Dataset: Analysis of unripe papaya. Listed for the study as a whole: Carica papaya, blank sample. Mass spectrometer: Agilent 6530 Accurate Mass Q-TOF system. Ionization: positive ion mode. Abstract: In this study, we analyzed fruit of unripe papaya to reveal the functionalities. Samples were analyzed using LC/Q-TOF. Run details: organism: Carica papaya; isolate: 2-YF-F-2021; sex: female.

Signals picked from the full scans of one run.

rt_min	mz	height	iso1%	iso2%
37.83	660.483	1.4e3	-	-
37.83	291.192	1.2e3	-	-
37.84	444.387	1.8e3	-	-
37.87	172.096	2.5e3	-	-
37.87	284.296	2.5e3	-	-
37.87	117.089	1.2e3	-	-
37.88	207.157	1.3e3	-	-
37.90	112.086	1.6e3	-	-
37.90	433.327	2.4e3	-	-
37.91	489.393	1.4e3	-	-
37.91	616.460	1.3e3	-	-
37.94	312.359	1.7e3	-	-
37.94	852.242	1.7e3	-	-
37.95	572.433	1.5e3	-	-
37.95	601.440	1.2e3	-	-
37.96	726.615	1.4e3	-	-
37.96	663.453	1.3e3	-	-
37.96	851.244	1.7e3	-	-
37.98	663.448	1.2e3	-	-
37.98	601.434	1.3e3	-	-
37.99	850.244	2.2e3	-	-
38.00	392.285	2.2e3	-	-
38.00	746.501	1.3e3	-	-
38.00	193.143	1.3e3	-	-
38.00	452.318	1.3e3	-	-
38.01	356.278	1.5e3	-	-
38.01	634.792	1.2e3	-	-
38.03	364.255	1.4e3	-	-
38.03	117.092	1.4e3	-	-
38.06	714.584	1.2e3	-	-
38.06	155.148	1.2e3	-	-
38.06	572.425	1.8e3	41	-
38.06	712.598	1.3e3	-	-
38.07	422.377	1.2e3	-	-
38.07	440.355	1.2e3	-	-
38.09	115.085	2.3e3	-	-
38.09	572.434	1.4e3	43	-
38.09	364.252	2.4e3	-	-
38.09	663.457	1.3e3	-	-
38.10	112.087	1.5e3	-	-
38.10	179.068	1.3e3	-	-
38.11	155.151	1.3e3	-	-
38.14	130.157	2.0e3	-	-
38.16	557.413	1.5e3	-	-
38.16	312.361	1.2e3	-	-
38.16	777.226	3.0e3	-	-
38.16	778.224	2.6e3	-	-
38.17	516.421	1.2e3	-	-
38.17	776.225	3.4e3	-	-
38.19	427.307	1.3e3	-	-
38.19	452.317	1.2e3	-	-
38.20	779.223	1.2e3	-	-
38.21	340.389	2.6e3	-	-
38.21	155.149	1.4e3	-	-
38.21	405.300	1.2e3	-	-
38.22	663.454	1.2e3	-	-
38.22	433.327	1.9e3	-	-
38.23	535.399	1.7e3	-	-
38.23	628.371	1.3e3	-	-
38.23	712.600	1.3e3	-	-
38.23	158.079	1.2e3	-	-
38.24	452.317	1.2e3	-	-
38.24	714.584	1.2e3	-	-
38.24	535.391	1.4e3	-	-
38.26	244.188	1.9e3	23	-
38.26	616.456	1.2e3	-	-
38.27	193.142	1.4e3	-	-
38.28	163.131	3.0e3	-	-
38.31	312.358	1.3e3	-	-
38.32	712.599	1.3e3	-	-
38.33	741.630	1.2e3	-	-
38.37	449.326	1.3e3	-	-
38.37	513.383	1.8e3	30	-
38.39	491.377	1.3e3	-	-
38.40	369.424	3.1e3	-	-
38.41	449.331	1.3e3	-	-
38.42	179.069	1.2e3	-	-
38.43	392.285	2.6e3	-	-
38.43	428.376	1.3e3	-	-
38.43	452.318	1.2e3	-	-
38.43	572.431	1.2e3	-	-
38.45	630.187	2.3e3	-	-
38.45	516.419	1.2e3	43	-
38.46	628.370	1.5e3	56	-
38.46	427.306	1.2e3	-	-
38.47	629.190	3.4e3	-	-
38.48	491.371	1.7e3	-	-
38.48	726.615	1.5e3	-	-
38.48	631.189	1.2e3	-	-
38.48	449.330	1.5e3	-	-
38.50	172.096	2.2e3	-	-
38.50	244.190	1.8e3	-	-
38.50	742.614	1.2e3	-	-
38.53	130.048	1.3e3	-	-
38.53	291.193	1.2e3	-	-
38.55	469.359	1.7e3	-	-
38.55	364.252	1.7e3	-	-
38.56	449.324	1.5e3	-	-
38.56	122.094	1.3e3	-	-
38.56	244.188	1.7e3	-	-
38.56	712.600	1.6e3	-	-
38.58	433.327	1.7e3	-	-
38.58	155.149	1.2e3	-	-
38.58	312.361	1.2e3	-	-
38.60	663.461	1.2e3	-	-
38.60	489.392	1.4e3	-	-
38.62	740.631	2.0e3	-	-
38.62	117.091	1.2e3	-	-
38.63	344.283	1.2e3	-	-
38.64	427.374	2.6e3	-	-
38.64	230.245	1.3e3	-	-
38.65	449.332	1.3e3	-	-
38.66	244.188	2.1e3	-	-
38.67	511.410	1.9e3	-	-
38.67	449.326	1.3e3	-	-
38.69	726.609	1.5e3	-	-
38.69	447.345	1.4e3	-	-
38.70	428.379	1.2e3	-	-
38.70	130.050	1.6e3	-	-
38.70	935.773	1.5e3	-	-
38.71	172.096	2.3e3	-	-
38.71	427.305	1.2e3	-	-
38.72	628.370	1.4e3	-	-
38.72	449.331	1.4e3	-	-
38.72	228.194	3.5e3	22	-
38.72	444.390	1.7e3	-	-
38.72	427.368	2.8e3	36	-
38.72	991.818	1.8e3	-	-
38.72	572.424	1.6e3	-	-
38.77	449.327	1.4e3	-	-
38.77	452.320	1.2e3	-	-
38.77	698.585	2.4e3	-	-
38.79	172.096	2.1e3	-	-
38.81	115.085	2.6e3	-	-
38.81	130.049	1.6e3	-	-
38.82	427.307	1.3e3	-	-
38.82	512.416	1.3e3	-	-
38.84	230.244	1.3e3	-	-
38.84	122.095	1.4e3	-	-
38.86	155.149	1.3e3	-	-
38.86	992.820	1.2e3	-	-
38.86	449.334	1.2e3	-	-
38.88	489.389	1.4e3	-	-
38.89	449.332	1.5e3	-	-
38.90	934.770	3.3e3	-	-
38.92	572.424	1.7e3	45	-
38.94	452.319	1.4e3	-	-
38.95	712.599	1.4e3	-	-
38.96	489.393	1.2e3	-	-
38.98	689.501	1.6e3	-	-
38.98	686.196	1.2e3	-	-
38.99	688.496	3.4e3	-	-
39.03	452.316	1.5e3	-	-
39.04	726.614	1.7e3	-	-
39.04	663.469	1.2e3	-	-
39.05	572.430	1.3e3	-	-
39.05	193.142	1.2e3	-	-
39.07	612.172	1.3e3	53	-
39.08	547.397	1.8e3	42	-
39.08	171.147	2.9e3	-	-
39.08	449.328	1.7e3	-	-
39.09	685.197	1.4e3	-	-
39.09	628.374	1.2e3	-	-
39.09	230.244	1.4e3	-	-
39.10	433.327	1.2e3	-	-
39.11	130.157	2.2e3	-	-
39.11	712.599	1.2e3	-	-
39.12	700.563	1.2e3	-	-
39.15	656.535	1.6e3	-	-
39.15	158.080	1.2e3	-	-
39.17	934.777	1.2e3	-	-
39.17	130.049	1.8e3	-	-
39.17	684.565	1.4e3	-	-
39.21	440.356	1.3e3	-	-
39.21	726.614	1.4e3	-	-
39.21	444.386	1.4e3	-	-
39.21	449.334	1.3e3	-	-
39.21	447.343	1.2e3	-	-
39.21	616.456	1.2e3	-	-
39.22	663.472	1.2e3	-	-
39.23	452.318	1.3e3	-	-
39.23	447.349	1.2e3	-	-
39.24	172.096	2.5e3	-	-
39.24	698.584	2.0e3	-	-
39.25	114.090	1.5e3	-	-
39.27	447.342	1.4e3	-	-
39.27	612.497	1.3e3	-	-
39.27	427.308	1.3e3	-	-
39.28	377.264	1.6e3	26	-
39.33	726.616	1.4e3	-	-
39.33	444.388	1.5e3	-	-
39.34	641.582	1.5e3	-	-
39.35	640.581	3.5e3	-	-
39.35	516.418	1.3e3	-	-
39.35	428.376	1.2e3	-	-
39.37	568.469	1.3e3	50	-
39.37	712.599	1.4e3	-	-
39.38	244.188	1.5e3	-	-
39.38	449.330	1.7e3	-	-
39.40	312.358	1.4e3	-	-
39.40	494.560	1.6e3	-	-
39.42	684.557	1.9e3	-	-
39.42	452.318	1.5e3	-	-
39.42	447.348	1.2e3	-	-
39.43	524.448	1.6e3	-	-
39.43	122.095	1.4e3	-	-
39.45	444.393	1.7e3	-	-
39.45	616.455	1.3e3	-	-
39.46	502.406	1.5e3	41	-
39.46	614.175	1.6e3	41	-
39.47	230.245	1.5e3	-	-
39.48	130.050	1.5e3	-	-
39.48	447.343	1.4e3	-	-
39.48	155.146	1.3e3	-	-
39.49	449.329	1.6e3	-	-
39.50	480.421	1.7e3	-	-
39.50	489.392	1.3e3	-	-
39.51	613.177	3.3e3	-	-
39.52	444.389	1.6e3	-	-
39.52	172.096	2.1e3	-	-
39.53	377.266	3.2e3	33	-
39.53	502.400	1.4e3	-	-
39.53	444.395	1.5e3	38	-
39.53	279.160	1.8e3	-	-
39.53	179.069	1.2e3	-	-
39.55	614.176	1.6e3	-	-
39.56	502.406	1.2e3	-	-
39.57	698.581	1.6e3	-	-
39.58	436.394	2.1e3	39	-
39.61	610.570	1.5e3	-	-
39.61	444.396	1.3e3	-	-
39.62	392.367	2.2e3	31	-
39.62	427.371	3.4e3	-	-
39.63	230.244	1.2e3	-	-
39.64	279.157	2.5e3	-	-
39.64	740.628	1.7e3	-	-
39.64	130.049	1.7e3	-	-
39.64	726.620	1.3e3	-	-
39.64	117.091	1.2e3	-	-
39.65	115.085	2.7e3	-	-
39.66	444.395	1.5e3	-	-
39.66	158.081	1.3e3	-	-
39.67	684.193	1.7e3	-	-
39.67	528.417	1.2e3	-	-
39.69	155.150	1.2e3	-	-
39.70	193.144	1.3e3	-	-
39.71	449.332	1.4e3	-	-
39.72	114.090	1.3e3	-	-
39.75	659.403	1.4e3	-	-
39.75	452.319	1.2e3	-	-
39.79	730.508	1.5e3	-	-
39.80	684.551	1.8e3	-	-
39.80	659.413	1.4e3	-	-
39.81	663.462	1.3e3	-	-
39.81	712.601	1.7e3	-	-
39.82	528.414	1.4e3	-	-
39.82	179.068	1.2e3	-	-
39.82	489.393	1.3e3	-	-
39.82	447.343	1.5e3	-	-
39.82	572.456	1.3e3	-	-
39.82	338.338	1.3e3	-	-
39.83	699.581	1.4e3	-	-
39.83	628.377	1.3e3	49	-
39.83	740.631	2.4e3	-	-
39.83	449.331	1.5e3	-	-
39.83	230.245	1.3e3	-	-
39.83	312.357	1.3e3	-	-
39.84	698.585	2.7e3	-	-
39.84	444.392	2.4e3	36	-
39.84	130.050	1.9e3	-	-
39.84	741.629	1.3e3	-	-
39.85	172.096	3.0e3	-	-
39.85	226.178	2.1e3	-	-
39.85	399.232	1.2e3	-	-
39.86	726.615	2.1e3	-	-
39.86	660.480	1.2e3	-	-
39.87	684.556	2.3e3	-	-
39.87	628.370	1.5e3	-	-
39.87	452.323	1.4e3	-	-
39.87	516.420	1.3e3	-	-
39.87	528.409	1.2e3	-	-
39.89	244.189	1.6e3	-	-
39.94	741.630	1.3e3	-	-
39.95	685.197	1.4e3	-	-
39.95	516.422	1.2e3	-	-
39.97	158.081	1.3e3	-	-
39.98	452.319	1.6e3	-	-
40.01	193.142	1.2e3	-	-
40.03	340.390	2.4e3	-	-
40.04	244.188	1.6e3	-	-
40.06	369.335	1.2e3	-	-
40.06	449.334	1.7e3	-	-
40.07	163.130	2.9e3	15	-
40.08	684.555	1.4e3	70	-
40.09	312.360	1.6e3	-	-
40.10	405.296	1.2e3	-	-
40.12	600.450	1.7e3	-	-
40.12	449.335	1.5e3	-	-
40.14	712.599	1.4e3	-	-
40.15	589.456	1.2e3	-	-
40.16	398.229	2.7e3	-	-
40.16	696.638	1.5e3	-	-
40.17	684.196	1.8e3	66	-
40.19	726.615	1.5e3	-	-
40.20	600.448	1.2e3	-	-
40.21	130.050	1.3e3	-	-
40.22	369.424	3.2e3	-	-
40.22	472.428	1.4e3	-	-
40.22	663.458	1.3e3	-	-
40.23	532.408	2.1e3	-	-
40.23	391.435	1.5e3	-	-
40.25	244.189	1.5e3	-	-
40.25	312.351	1.2e3	-	-
40.26	447.345	1.2e3	-	-
40.26	139.108	1.6e3	-	-
40.27	486.430	3.2e3	21	-
40.27	459.420	2.6e3	-	-
40.29	471.409	1.2e3	-	-
40.31	315.250	2.2e3	-	-
40.31	59.060	2.9e3	-	-
40.31	465.332	2.6e3	34	-
40.31	312.358	1.7e3	-	-
40.33	394.294	2.0e3	-	-
40.35	446.407	1.8e3	-	-
40.35	226.176	1.4e3	-	-
40.37	261.145	3.7e3	-	-
40.37	413.263	3.5e3	-	-
40.37	71.085	3.0e3	-	-
40.37	121.029	1.2e3	-	-
40.38	57.070	1.3e3	-	-
40.38	436.338	1.9e3	-	-
40.38	139.111	1.3e3	-	-
40.41	423.328	1.9e3	-	-
40.42	539.159	2.4e3	-	-
40.48	659.404	2.5e3	-	-
40.50	244.188	1.3e3	-	-
40.52	167.033	1.9e3	-	-
40.54	130.049	1.6e3	-	-
40.55	698.587	1.7e3	-	-
40.56	740.631	2.0e3	49	-
40.58	226.178	1.4e3	-	-
40.59	712.598	1.4e3	-	-
40.60	660.402	1.2e3	-	-
40.60	660.475	1.2e3	-	-
40.60	684.572	1.2e3	-	-
40.62	684.562	1.3e3	-	-
40.65	726.615	1.6e3	56	-
40.68	371.315	1.2e3	-	-
40.70	193.143	1.3e3	-	-
40.71	405.297	1.6e3	-	-
40.71	158.081	1.2e3	-	-
40.73	684.566	1.2e3	-	-
40.77	639.467	1.3e3	-	-
40.79	537.530	2.5e3	-	-
40.79	489.390	1.2e3	-	-
40.80	193.142	1.3e3	-	-
40.81	726.613	1.9e3	-	-
40.81	538.532	1.3e3	-	-
40.86	712.598	1.4e3	-	-
40.87	226.178	1.6e3	-	-
40.88	391.434	1.5e3	-	-
40.88	726.614	1.3e3	-	-
40.93	450.344	1.3e3	-	-
40.94	338.338	1.9e3	-	-
40.94	397.364	1.2e3	-	-
40.94	684.196	1.5e3	-	-
40.94	158.081	1.3e3	-	-
40.97	537.528	1.7e3	-	-
41.00	226.177	1.5e3	-	-
41.01	486.429	1.2e3	-	-
41.02	193.143	1.2e3	-	-
41.04	665.457	2.1e3	-	-
41.06	672.505	1.3e3	-	-
41.07	763.514	2.3e3	61	-
41.07	405.297	1.7e3	-	-
41.08	708.499	1.4e3	-	-
41.10	172.096	1.8e3	-	-
41.12	226.178	1.3e3	-	-
41.13	581.382	1.2e3	-	-
41.14	1018.730	1.3e3	-	-
41.15	518.428	1.4e3	-	-
41.20	723.509	1.7e3	-	-
41.21	628.371	1.5e3	-	-
41.22	444.395	1.8e3	28	-
41.22	122.095	1.3e3	-	-
41.23	340.385	1.2e3	-	-
41.24	708.501	1.7e3	51	-
41.25	420.315	1.8e3	-	-
41.25	488.392	1.5e3	-	-
41.25	680.476	1.4e3	62	-
41.27	531.440	2.3e3	-	-
41.27	684.564	1.2e3	-	-
41.28	405.298	1.3e3	-	-
41.28	130.049	1.6e3	-	-
41.29	537.353	2.0e3	-	-
41.29	723.512	1.4e3	-	-
41.30	124.085	1.5e3	-	-
41.31	447.343	3.1e3	41	-
41.31	695.494	3.7e3	-	-
41.31	458.415	2.0e3	-	-
